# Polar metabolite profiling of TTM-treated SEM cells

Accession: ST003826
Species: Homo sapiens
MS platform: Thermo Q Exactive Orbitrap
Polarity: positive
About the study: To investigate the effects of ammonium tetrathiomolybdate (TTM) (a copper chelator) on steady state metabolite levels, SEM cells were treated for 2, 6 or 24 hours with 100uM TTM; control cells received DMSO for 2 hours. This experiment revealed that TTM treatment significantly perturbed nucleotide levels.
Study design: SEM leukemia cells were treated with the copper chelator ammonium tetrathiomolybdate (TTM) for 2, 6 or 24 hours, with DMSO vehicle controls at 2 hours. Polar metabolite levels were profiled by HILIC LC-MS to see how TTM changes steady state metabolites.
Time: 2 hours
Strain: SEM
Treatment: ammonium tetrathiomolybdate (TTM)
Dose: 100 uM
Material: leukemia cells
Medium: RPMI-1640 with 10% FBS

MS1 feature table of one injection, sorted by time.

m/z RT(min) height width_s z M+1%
385.125 6.66 5.0e5 22 - -
129.103 6.66 5.0e5 20 - -
257.077 6.66 3.9e5 23 - -
214.083 6.66 3.5e5 17 - -
441.272 6.66 3.3e5 69 - -
148.097 6.66 3.0e5 27 - -
258.109 6.66 2.7e5 47 - -
722.512 6.66 2.4e5 141 - -
270.061 6.66 2.2e5 34 - -
145.170 6.66 1.8e5 75 - -
273.131 6.66 1.7e5 14 - -
361.125 6.66 1.6e5 25 - -
320.135 6.66 1.6e5 43 - -
348.093 6.66 1.6e5 16 - -
314.135 6.66 1.6e5 25 - -
164.092 6.66 1.4e5 18 - -
389.186 6.66 1.4e5 8 - -
168.012 6.66 1.3e5 10 - -
284.125 6.68 9.2e5 17 - -
195.038 6.68 8.7e5 17 - -
228.087 6.68 8.6e5 29 - -
168.066 6.68 7.4e5 22 - -
311.088 6.68 6.4e5 15 - -
166.062 6.68 5.3e5 16 - -
355.115 6.68 5.1e5 20 - -
172.025 6.68 4.8e5 22 - -
315.119 6.68 4.6e5 28 - -
130.050 6.68 4.6e5 22 - -
316.114 6.68 3.9e5 27 - -
200.092 6.68 3.2e5 20 - -
354.083 6.68 2.6e5 13 - -
275.077 6.68 2.6e5 22 - -
354.104 6.68 2.2e5 25 - -
268.093 6.68 2.1e5 18 - -
108.045 6.68 2.0e5 20 - -
330.082 6.68 1.9e5 25 - -
352.125 6.68 1.9e5 38 - -
404.120 6.68 1.8e5 28 - -
216.098 6.68 1.7e5 21 - -
113.035 6.68 1.7e5 13 - -
319.067 6.68 1.6e5 10 - -
331.066 6.68 1.5e5 16 - -
258.061 6.68 1.5e5 14 - -
160.181 6.68 1.5e5 20 - -
275.088 6.68 1.4e5 27 - -
297.060 6.68 1.4e5 7 - -
244.130 6.68 1.3e5 10 - -
272.113 6.68 1.3e5 12 - -
248.094 6.68 1.3e5 6 - -
449.339 6.68 1.3e5 8 - -
310.093 6.68 1.3e5 15 - -
312.109 6.68 1.2e5 17 - -
125.035 6.70 9.2e5 15 - -
205.119 6.70 3.8e5 18 - -
211.072 6.70 3.6e5 74 - -
298.093 6.70 3.4e5 30 - -
359.060 6.70 1.8e5 17 - -
316.151 6.70 1.8e5 14 - -
386.109 6.70 1.8e5 42 - -
342.082 6.70 1.7e5 13 - -
388.125 6.70 1.7e5 25 - -
212.067 6.70 1.5e5 13 - -
265.094 6.70 1.4e5 8 - -
274.104 6.70 1.2e5 10 - -
136.040 6.72 7.3e5 14 - -
90.092 6.72 5.8e5 25 - -
267.098 6.72 4.5e5 24 - -
299.088 6.72 2.4e5 24 - -
321.130 6.72 1.7e5 36 - -
96.045 6.72 1.6e5 20 - -
390.104 6.72 1.4e5 7 - -
310.114 6.72 1.2e5 13 - -
240.087 6.74 3.4e5 81 - -
134.082 6.74 2.8e5 43 - -
223.072 6.74 2.8e5 21 - -
293.118 6.74 2.5e5 17 - -
276.065 6.74 2.0e5 8 - -
372.093 6.74 1.9e5 16 - -
363.141 6.74 1.7e5 17 - -
211.012 6.74 1.7e5 12 - -
346.125 6.74 1.7e5 21 - -
241.130 6.74 1.5e5 9 - -
208.061 6.74 1.5e5 29 - -
434.130 6.74 1.5e5 14 - -
291.131 6.74 1.3e5 12 - -
127.051 6.76 8.9e5 24 - -
285.109 6.76 8.6e5 23 - -
142.098 6.76 8.2e5 32 - -
195.077 6.76 6.2e5 21 - -
140.127 6.76 5.5e5 257 - -
305.087 6.76 5.0e5 14 - -
424.146 6.76 3.3e5 18 - -
457.305 6.76 3.2e5 147 - -
266.078 6.76 2.4e5 13 - -
295.093 6.76 2.4e5 31 - -
224.056 6.76 2.4e5 25 - -
187.080 6.76 1.9e5 30 - -
560.000 6.76 1.8e5 13 - -
229.119 6.76 1.7e5 52 - -
265.082 6.76 1.7e5 30 - -
